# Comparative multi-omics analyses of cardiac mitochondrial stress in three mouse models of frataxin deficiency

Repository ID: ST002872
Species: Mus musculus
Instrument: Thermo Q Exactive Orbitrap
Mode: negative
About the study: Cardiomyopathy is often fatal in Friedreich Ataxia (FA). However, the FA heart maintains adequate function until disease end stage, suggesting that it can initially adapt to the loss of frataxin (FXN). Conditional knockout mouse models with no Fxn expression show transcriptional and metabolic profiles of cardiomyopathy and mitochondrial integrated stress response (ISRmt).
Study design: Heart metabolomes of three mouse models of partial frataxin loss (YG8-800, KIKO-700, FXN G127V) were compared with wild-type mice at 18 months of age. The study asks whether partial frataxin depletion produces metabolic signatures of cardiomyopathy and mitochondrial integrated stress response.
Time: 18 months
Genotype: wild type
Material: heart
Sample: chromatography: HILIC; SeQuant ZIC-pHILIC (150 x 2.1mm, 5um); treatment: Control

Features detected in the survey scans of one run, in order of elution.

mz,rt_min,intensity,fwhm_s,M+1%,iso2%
387.045,14.37,3.4e5,10,10,-
168.981,14.37,9.3e4,12,-,-
447.012,14.37,8.3e4,12,-,-
395.088,14.37,7.2e4,14,-,-
579.143,14.37,4.7e4,8,-,-
388.993,14.37,4.4e4,9,-,-
318.512,14.37,3.4e4,14,-,-
219.175,14.37,3.2e4,53,-,-
325.071,14.39,1.2e5,12,-,-
116.929,14.41,1.2e5,71,-,-
311.049,14.41,4.3e4,10,-,-
247.057,14.44,2.1e5,13,8,8
186.965,14.44,1.1e5,12,-,-
228.921,14.44,6.0e4,16,-,-
132.995,14.44,5.8e4,13,-,-
262.953,14.44,4.2e4,12,-,-
366.927,14.44,2.7e4,9,-,-
208.947,14.44,2.5e4,8,-,-
288.950,14.46,1.8e5,10,-,-
210.972,14.46,1.8e5,13,-,-
229.047,14.46,5.8e4,12,-,-
209.976,14.46,3.8e4,10,-,-
270.939,14.46,3.6e4,9,-,-
287.953,14.46,3.6e4,12,-,-
130.042,14.46,3.1e4,83,-,-
322.930,14.48,1.1e5,12,-,-
256.971,14.48,9.1e4,8,-,-
134.895,14.48,5.7e4,58,-,-
266.900,14.50,1.9e5,12,-,-
359.002,14.50,1.1e5,14,-,-
148.964,14.50,7.3e4,13,-,-
352.968,14.50,6.9e4,12,-,-
394.924,14.50,6.8e4,9,-,-
127.004,14.50,6.6e4,21,-,-
485.986,14.50,5.7e4,16,-,-
546.075,14.50,4.8e4,16,-,-
345.024,14.50,3.9e4,8,-,-
246.941,14.50,3.3e4,6,-,-
322.957,14.50,2.8e4,12,-,-
371.538,14.52,1.8e5,14,29,-
377.013,14.52,5.6e4,17,-,-
101.061,14.52,4.0e4,319,-,-
177.032,14.52,3.0e4,25,-,-
561.978,14.52,2.9e4,6,-,-
376.914,14.52,2.8e4,5,-,-
156.936,14.52,2.5e4,12,-,-
388.009,14.54,3.0e5,15,10,-
372.981,14.54,2.4e5,12,12,-
744.084,14.54,6.6e4,14,-,-
138.980,14.54,3.9e4,43,-,-
390.992,14.54,3.7e4,9,-,-
183.011,14.57,1.4e5,10,35,-
733.061,14.57,1.3e5,10,28,-
324.909,14.57,1.1e5,10,-,-
183.507,14.57,8.3e4,10,-,-
755.043,14.57,5.6e4,9,-,-
342.920,14.57,4.6e4,10,-,-
286.060,14.57,3.5e4,10,-,-
96.957,14.57,3.2e4,8,-,-
853.014,14.57,2.8e4,9,-,-
178.922,14.57,2.6e4,8,-,-
463.993,14.59,2.9e5,9,-,-
485.974,14.59,8.4e4,10,-,-
831.033,14.59,4.8e4,9,-,-
223.010,14.59,4.3e4,23,-,-
296.969,14.59,2.8e4,9,-,-
583.948,14.59,2.6e4,8,-,-
98.956,14.61,2.8e5,13,-,-
216.909,14.61,1.7e5,10,-,-
196.932,14.61,1.5e5,9,-,-
195.927,14.61,1.1e5,9,-,-
320.977,14.61,9.4e4,10,-,-
324.964,14.61,6.7e4,12,-,-
304.982,14.61,6.1e4,12,-,-
539.985,14.61,5.3e4,10,-,-
809.051,14.61,4.8e4,9,-,-
98.964,14.61,4.6e4,12,-,-
226.996,14.61,3.9e4,18,-,-
187.025,14.61,3.8e4,17,-,-
370.969,14.61,3.5e4,6,-,-
404.043,14.61,3.4e4,17,-,-
176.933,14.61,3.2e4,8,-,-
118.942,14.61,2.6e4,13,-,-
254.895,14.61,2.6e4,6,-,-
117.075,14.61,2.5e4,99,-,-
103.004,14.63,1.4e5,25,-,-
272.914,14.63,1.3e5,14,-,-
288.987,14.63,1.3e5,13,-,-
252.942,14.63,1.1e5,13,-,-
122.976,14.63,6.9e4,19,-,-
275.017,14.63,6.7e4,21,-,-
97.959,14.63,5.2e4,10,-,-
218.944,14.63,4.3e4,10,-,-
268.974,14.63,4.3e4,12,-,-
306.998,14.63,4.2e4,12,-,-
178.963,14.63,3.7e4,13,-,-
266.958,14.63,3.6e4,12,-,-
433.983,14.63,3.0e4,9,-,-
252.915,14.65,2.0e5,14,-,-
254.904,14.65,1.3e5,14,-,-
216.919,14.65,7.9e4,17,-,-
167.504,14.65,6.2e4,13,-,-
175.937,14.65,5.5e4,14,-,-
298.024,14.65,4.8e4,12,-,-
200.945,14.65,4.3e4,13,-,-
238.901,14.65,2.7e4,10,-,-
253.914,14.65,2.6e4,12,-,-
583.959,14.65,2.5e4,9,-,-
270.925,14.67,3.4e5,10,-,-
604.070,14.67,1.0e5,13,-,-
348.903,14.67,9.6e4,9,-,-
344.029,14.67,6.5e4,8,-,-
271.925,14.67,4.1e4,9,-,-
272.922,14.67,3.7e4,9,-,-
291.990,14.67,3.6e4,12,-,-
330.892,14.67,2.8e4,14,-,-
116.983,14.69,7.7e4,47,-,-
232.010,14.72,2.4e5,22,9,-
357.998,14.72,6.0e4,10,-,-
354.061,14.72,5.6e4,10,-,-
272.883,14.72,5.3e4,12,-,-
160.025,14.72,5.3e4,23,-,-
390.525,14.72,3.2e4,13,-,-
230.997,14.72,2.5e4,9,-,-
388.065,14.74,2.7e5,12,12,-
174.947,14.74,2.0e5,10,-,-
216.928,14.74,9.0e4,12,-,-
246.062,14.74,5.8e4,9,-,-
314.880,14.74,3.0e4,5,-,-
138.971,14.76,3.1e5,13,-,-
254.913,14.76,1.1e5,10,-,-
200.986,14.76,6.3e4,15,-,-
252.924,14.76,6.1e4,7,-,-
371.974,14.76,3.8e4,9,-,-
298.932,14.76,3.3e4,8,-,-
450.948,14.76,2.8e4,9,-,-
314.906,14.76,2.6e4,13,-,-
176.936,14.78,8.3e4,13,-,-
342.143,14.78,3.3e4,13,-,-
373.972,14.78,2.8e4,10,-,-
251.962,14.78,2.5e4,15,-,-
146.046,14.80,2.9e5,5,-,-
171.006,14.80,1.3e5,5,-,-
230.151,14.80,1.1e5,15,-,-
239.077,14.80,3.0e4,36,-,-
556.927,14.80,2.9e4,8,-,-
398.955,14.82,1.2e5,9,-,-
127.004,14.82,7.1e4,13,-,-
402.995,14.82,5.9e4,17,-,-
480.930,14.82,5.3e4,10,-,-
177.032,14.82,3.4e4,30,-,-
119.030,14.82,3.2e4,86,-,-
295.997,14.82,2.8e4,10,-,-
304.188,14.85,3.1e5,17,16,-
482.961,14.85,3.1e5,14,12,-
458.948,14.85,1.5e5,36,-,-
115.076,14.85,5.2e4,297,-,-
478.922,14.85,2.6e4,9,-,-
338.005,14.87,9.6e4,32,-,-
343.050,14.87,9.5e4,11,33,-
325.071,14.87,8.9e4,13,-,-
687.107,14.87,8.0e4,13,-,-
436.967,14.87,7.4e4,19,-,-
722.949,14.87,5.5e4,19,-,-
798.943,14.87,4.8e4,15,-,-
150.001,14.87,3.5e4,26,-,-
584.163,14.87,3.3e4,8,-,-
550.077,14.87,3.0e4,22,-,-
820.925,14.87,2.9e4,11,-,-
122.025,14.89,2.0e5,102,-,-
166.018,14.89,5.3e4,15,-,-
380.957,14.89,5.0e4,13,-,-
172.062,14.89,3.9e4,281,-,-
438.914,14.89,3.4e4,8,-,-
782.013,14.89,3.1e4,11,-,-
168.067,14.89,2.5e4,229,-,-
112.999,14.91,3.4e5,283,8,-
700.967,14.91,2.6e5,17,17,-
102.056,14.91,2.2e5,103,-,-
78.959,14.91,1.1e5,51,-,-
117.056,14.91,7.9e4,285,-,-
127.004,14.91,7.3e4,5,-,-
153.019,14.91,7.3e4,450,-,-
147.020,14.91,6.9e4,298,-,-
84.749,14.91,4.7e4,14,-,-
376.945,14.91,3.9e4,27,-,-
138.031,14.91,3.8e4,11,-,-
152.072,14.91,3.0e4,210,-,-
75.446,14.91,2.8e4,6,-,-
88.040,14.93,3.1e5,192,-,-
168.991,14.93,2.5e5,13,-,-
377.013,14.93,7.2e4,15,-,-
199.001,14.93,5.8e4,37,-,-
539.001,14.93,5.6e4,9,-,-
425.003,14.93,4.9e4,10,-,-
254.982,14.93,4.6e4,10,-,-
187.098,14.93,3.8e4,270,-,-
130.998,14.93,3.6e4,9,-,-
149.024,14.93,3.5e4,279,-,-
220.082,14.93,3.3e4,66,-,-
141.056,14.93,3.2e4,317,-,-
216.020,14.93,3.1e4,17,-,-
686.971,14.93,3.0e4,6,-,-
122.033,14.93,2.9e4,275,-,-
706.023,14.93,2.6e4,10,-,-
776.961,14.93,2.5e4,10,-,-
406.992,14.95,2.4e5,9,17,-
391.032,14.95,1.3e5,10,-,-
296.982,14.95,1.2e5,13,-,-
702.941,14.95,5.2e4,15,-,-
531.016,14.95,5.2e4,10,-,-
295.986,14.95,3.3e4,6,-,-
180.030,14.95,3.0e4,290,-,-
390.036,14.95,2.7e4,8,-,-
429.051,14.95,2.6e4,140,-,-
273.010,14.97,2.5e5,13,16,18
213.002,14.97,1.1e5,17,-,-
405.028,14.97,7.1e4,11,-,-
168.999,14.97,6.6e4,13,-,-
481.977,14.97,5.4e4,17,-,-
190.015,14.97,5.2e4,311,-,-
185.118,14.97,2.8e4,76,-,-
191.090,14.99,1.8e5,10,-,-
191.031,14.99,1.5e5,28,16,-
217.016,14.99,1.4e5,18,-,-
190.952,14.99,1.3e5,6,-,-
232.988,14.99,3.7e4,13,-,-
184.955,14.99,3.2e4,19,-,-
310.966,14.99,3.1e4,15,-,-
169.087,14.99,2.6e4,4,-,-
552.999,15.01,1.8e5,14,17,-
347.002,15.01,1.6e5,17,-,-
290.945,15.01,5.4e4,20,-,-
191.049,15.01,4.4e4,14,-,-
336.973,15.01,3.7e4,15,-,-
374.959,15.01,3.2e4,13,-,-
574.980,15.01,3.1e4,14,-,-
354.984,15.01,2.5e4,9,-,-
154.051,15.04,5.2e4,318,-,-
273.022,15.04,4.3e4,22,-,-
85.029,15.06,2.7e5,13,-,-
293.997,15.06,1.6e5,26,-,-
310.979,15.06,7.6e4,24,-,-
233.155,15.06,5.8e4,321,-,-
234.941,15.06,3.1e4,23,-,-
169.051,15.06,2.5e4,36,-,-
442.974,15.08,5.2e4,30,-,-
485.199,15.08,3.9e4,16,-,-
554.923,15.08,3.2e4,18,-,-
296.990,15.08,2.9e4,26,-,-
372.971,15.10,3.1e5,13,12,-
371.974,15.10,7.7e4,12,-,-
143.108,15.10,6.4e4,319,-,-
480.930,15.10,6.2e4,30,-,-
332.961,15.10,3.0e4,22,-,-
123.009,15.12,5.7e4,287,-,-
282.029,15.12,3.8e4,13,-,-
295.996,15.12,3.5e4,12,-,-
177.032,15.12,3.4e4,14,-,-
450.948,15.12,3.3e4,9,-,-
358.054,15.12,2.8e4,19,-,-
150.001,15.17,3.7e4,34,-,-
189.005,15.17,2.8e4,12,-,-
119.031,15.19,3.2e4,28,-,-
157.014,15.19,2.7e4,109,-,-
323.146,15.21,9.6e4,16,-,-
191.088,15.21,7.8e4,16,-,-
254.914,15.21,3.7e4,42,-,-
368.999,15.21,3.4e4,17,-,-
304.061,15.23,2.1e5,12,8,-
138.031,15.23,3.0e4,16,-,-
102.056,15.25,2.1e5,176,-,-
205.035,15.25,1.7e5,13,-,-
194.946,15.25,1.4e5,63,-,-
127.004,15.25,8.5e4,185,-,-
125.024,15.25,7.2e4,318,-,-
175.025,15.25,6.0e4,12,-,-
314.906,15.25,2.7e4,31,-,-
131.045,15.25,2.6e4,32,-,-
124.007,15.27,3.1e5,82,-,-
171.006,15.27,1.6e5,5,-,-
177.048,15.27,3.6e4,180,-,-
130.042,15.27,3.1e4,112,-,-
174.041,15.27,2.7e4,79,-,-
347.060,15.32,4.6e4,18,-,-
191.013,15.34,1.9e5,17,-,-
265.057,15.34,1.5e5,17,-,-
227.101,15.34,1.4e5,17,-,-
216.928,15.34,1.1e5,35,-,-
243.075,15.34,3.9e4,16,-,-
155.035,15.34,3.8e4,321,-,-
319.064,15.34,3.2e4,16,-,-
177.032,15.34,3.2e4,41,-,-
309.105,15.34,3.1e4,16,-,-
241.086,15.34,2.9e4,21,-,-
385.016,15.34,2.6e4,14,-,-
198.918,15.34,2.6e4,35,-,-
313.186,15.36,3.5e4,14,-,-
146.095,15.36,3.1e4,14,-,-
466.051,15.36,3.1e4,10,-,-
203.057,15.36,2.8e4,22,-,-
484.049,15.38,1.5e5,13,19,-
444.069,15.38,9.1e4,12,-,-
582.026,15.38,2.7e4,12,-,-
191.091,15.40,5.7e4,14,-,-
560.044,15.43,3.3e4,13,-,-
318.512,15.45,2.9e4,11,-,-
308.058,15.47,3.4e4,97,-,-
132.868,15.49,3.7e4,25,-,-
464.098,15.51,2.6e5,12,16,-
154.975,15.51,2.4e5,87,-,-
154.966,15.56,1.5e5,17,-,-
386.034,15.58,2.7e4,13,-,-
232.952,15.60,5.1e4,25,-,-
316.023,15.65,3.1e4,16,-,-
306.077,15.67,2.2e5,82,12,-
173.096,15.69,2.8e4,9,-,-
190.951,15.71,3.2e4,40,-,-
132.030,15.73,8.2e4,14,-,-
171.006,15.73,6.2e4,8,-,-
513.100,15.73,3.9e4,18,-,-
391.040,15.73,2.8e4,23,-,-
146.046,15.75,2.9e5,8,-,-
375.066,15.75,4.2e4,23,-,-
131.083,15.77,3.2e5,18,6,-
271.081,15.77,1.8e5,18,-,-
237.125,15.77,9.8e4,184,13,-
114.936,15.77,7.0e4,25,-,-
209.081,15.77,4.0e4,21,-,-
210.932,15.77,3.7e4,21,-,-
445.193,15.77,3.7e4,16,-,-
120.035,15.77,2.7e4,232,-,-
160.893,15.77,2.6e4,17,-,-
177.034,15.77,2.5e4,28,-,-
293.063,15.80,1.3e5,22,-,-
369.198,15.80,1.0e5,14,-,-
240.871,15.80,9.7e4,17,-,-
347.216,15.80,8.6e4,13,-,-
174.102,15.80,8.0e4,18,-,-
234.872,15.80,6.8e4,14,-,-
238.870,15.80,6.7e4,17,-,-
236.870,15.80,4.7e4,14,-,-
162.893,15.80,3.8e4,16,-,-
242.873,15.80,3.8e4,17,-,-
98.967,15.80,3.8e4,183,-,-
156.078,15.80,3.6e4,19,-,-
119.031,15.80,3.3e4,35,-,-
191.090,15.80,3.2e4,20,-,-
277.089,15.80,2.7e4,21,-,-
149.061,15.80,2.7e4,245,-,-
195.086,15.80,2.6e4,23,-,-
208.935,15.82,8.4e4,23,-,-
237.871,15.82,6.9e4,17,-,-
235.954,15.82,6.9e4,22,-,-
337.111,15.82,6.4e4,23,-,-
271.473,15.82,2.5e4,26,-,-
231.063,15.84,4.0e4,21,-,-
239.871,15.84,3.7e4,18,-,-
521.983,15.86,7.8e4,41,-,-
115.040,15.88,2.8e5,283,-,-
118.918,15.88,3.8e4,140,-,-
121.031,15.93,8.6e4,261,-,-
579.027,15.97,2.3e5,13,15,-
289.010,15.97,6.5e4,13,-,-
601.010,15.97,3.0e4,13,-,-
170.997,16.04,5.6e4,146,-,-
174.947,16.08,1.7e5,89,-,-
372.971,16.08,1.1e5,39,15,-
252.924,16.11,4.9e4,41,-,-
184.062,16.11,3.1e4,176,-,-
119.031,16.11,2.9e4,52,-,-
248.023,16.13,6.1e4,18,-,-
233.030,16.20,1.6e5,19,11,-
145.014,16.20,5.6e4,19,-,-
191.012,16.20,4.7e4,34,-,-
114.936,16.22,7.2e4,120,-,-
298.932,16.24,3.6e4,105,-,-
150.001,16.24,3.4e4,56,-,-
122.025,16.26,2.0e5,141,-,-
136.965,16.31,4.4e4,107,-,-
178.973,16.33,2.8e5,178,-,-
406.902,16.33,1.0e5,136,26,-
408.890,16.33,4.4e4,54,-,-
127.040,16.38,7.3e4,389,-,-
119.031,16.38,3.2e4,35,-,-
271.105,16.38,2.9e4,283,-,-
176.035,16.38,2.6e4,184,-,-
171.030,16.40,7.1e4,26,-,-
430.873,16.40,3.4e4,67,-,-
328.925,16.42,1.3e5,132,-,-
270.889,16.44,3.4e4,38,-,-
196.895,16.47,8.5e4,34,-,-
250.948,16.47,6.1e4,133,-,-
274.872,16.47,2.8e4,36,-,-
166.054,16.49,6.6e4,311,-,-
132.030,16.55,1.1e5,7,-,-
171.006,16.55,8.5e4,8,-,-
119.038,16.55,6.1e4,7,-,-
119.041,16.55,2.6e4,77,-,-
150.001,16.60,2.6e4,15,-,-
